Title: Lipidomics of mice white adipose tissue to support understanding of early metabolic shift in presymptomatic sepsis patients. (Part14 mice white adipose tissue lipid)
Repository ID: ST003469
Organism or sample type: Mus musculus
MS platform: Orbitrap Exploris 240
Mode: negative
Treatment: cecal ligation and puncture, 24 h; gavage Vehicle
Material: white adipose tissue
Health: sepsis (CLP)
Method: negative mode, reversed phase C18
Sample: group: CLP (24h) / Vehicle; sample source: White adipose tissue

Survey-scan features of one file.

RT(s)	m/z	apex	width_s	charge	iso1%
451	856.512	2.3e5	8	1	54
451	722.593	2.0e5	16	-	-
451	672.100	1.9e5	7	1	67
452	786.527	4.2e5	10	1	47
452	648.481	3.4e5	5	1	28
452	855.584	2.1e5	12	-	-
452	700.491	2.1e5	6	1	43
452	865.578	2.0e5	6	-	-
452	931.152	1.7e5	7	1	60
453	580.495	5.6e5	8	1	37
453	814.560	2.5e5	6	1	41
453	832.511	1.6e5	9	1	42
454	810.566	4.0e5	9	1	65
454	836.575	2.7e5	7	-	-
454	764.546	4.8e5	10	1	41
454	686.152	1.8e5	10	1	66
455	685.150	2.3e5	10	-	-
455	802.461	2.2e5	8	1	51
456	932.517	1.1e6	14	-	-
456	878.592	2.5e5	12	1	54
456	939.538	2.1e5	14	1	40
456	993.487	2.9e5	16	-	-
456	1001.508	2.6e5	14	1	34
456	916.539	2.1e5	13	-	-
456	1007.537	2.1e5	14	-	-
456	855.525	1.6e5	12	-	-
456	922.491	1.6e5	15	-	-
457	819.550	2.8e5	20	1	62
457	895.084	2.8e5	9	1	64
457	860.518	2.7e5	12	-	-
457	794.531	2.6e5	27	1	49
457	1062.477	2.3e5	12	-	-
457	902.552	1.9e5	8	1	66
457	641.106	1.9e5	7	-	-
457	1068.492	1.7e5	15	-	-
458	871.184	5.0e5	6	1	65
458	938.534	5.0e5	11	-	-
458	757.191	4.8e5	8	1	68
458	594.123	4.2e5	8	-	-
458	874.159	4.1e5	13	1	75
458	829.193	2.6e5	7	1	79
458	1061.474	1.8e5	15	-	-
458	792.531	6.6e5	12	-	-
458	933.520	5.5e5	12	-	-
458	892.084	5.4e5	9	1	75
458	505.051	3.9e5	7	1	45
458	445.085	3.3e5	9	1	41
458	886.518	2.3e5	12	1	72
459	793.169	6.9e5	7	1	63
459	593.122	6.7e5	9	-	-
459	1000.504	4.5e5	14	-	-
459	820.190	3.2e5	6	1	57
459	854.522	3.1e5	13	-	-
459	726.469	1.6e5	7	1	53
460	836.541	5.2e5	8	1	56
460	734.510	2.0e5	7	-	-
461	818.450	1.9e5	9	1	50
462	871.568	1.1e6	6	1	51
462	756.480	2.8e5	9	1	61
462	658.331	2.0e5	7	1	50
462	648.302	5.0e5	7	1	37
462	873.544	4.0e5	9	1	58
462	225.897	3.3e5	33	-	-
462	638.273	2.1e5	7	1	42
464	774.570	1.5e5	11	1	62
464	776.485	3.5e5	7	1	43
465	838.454	2.3e5	9	1	53
465	229.874	2.7e5	24	-	-
465	502.137	2.4e5	21	-	-
466	256.955	6.1e5	38	-	-
467	843.167	2.5e5	7	1	61
467	865.578	1.7e5	9	1	30
468	622.505	2.8e5	7	1	37
468	862.092	2.6e5	7	1	59
468	939.161	1.9e5	12	-	-
468	940.161	1.8e5	12	1	82
469	1026.521	2.4e5	10	1	55
469	872.120	2.3e5	7	1	59
469	786.528	1.2e6	10	1	49
469	893.155	1.0e6	9	1	88
469	896.563	8.2e5	11	1	58
469	958.533	5.0e5	10	1	55
469	864.575	3.2e5	9	-	-
469	871.163	2.0e5	9	-	-
469	729.417	1.6e5	7	1	37
470	833.188	7.2e5	7	1	83
470	803.105	5.0e5	8	1	77
470	567.088	4.8e5	7	1	50
470	521.082	4.1e5	7	1	47
470	728.283	3.2e5	8	1	40
470	818.546	2.8e5	11	-	-
471	879.193	7.3e5	7	1	75
471	512.166	2.3e5	34	1	36
471	936.452	2.1e5	9	1	54
471	964.550	2.1e5	11	-	-
471	863.162	1.8e5	9	1	76
471	806.495	6.9e5	9	1	52
471	868.465	4.5e5	9	1	51
471	239.949	3.6e5	37	-	-
471	869.165	2.3e5	7	1	78
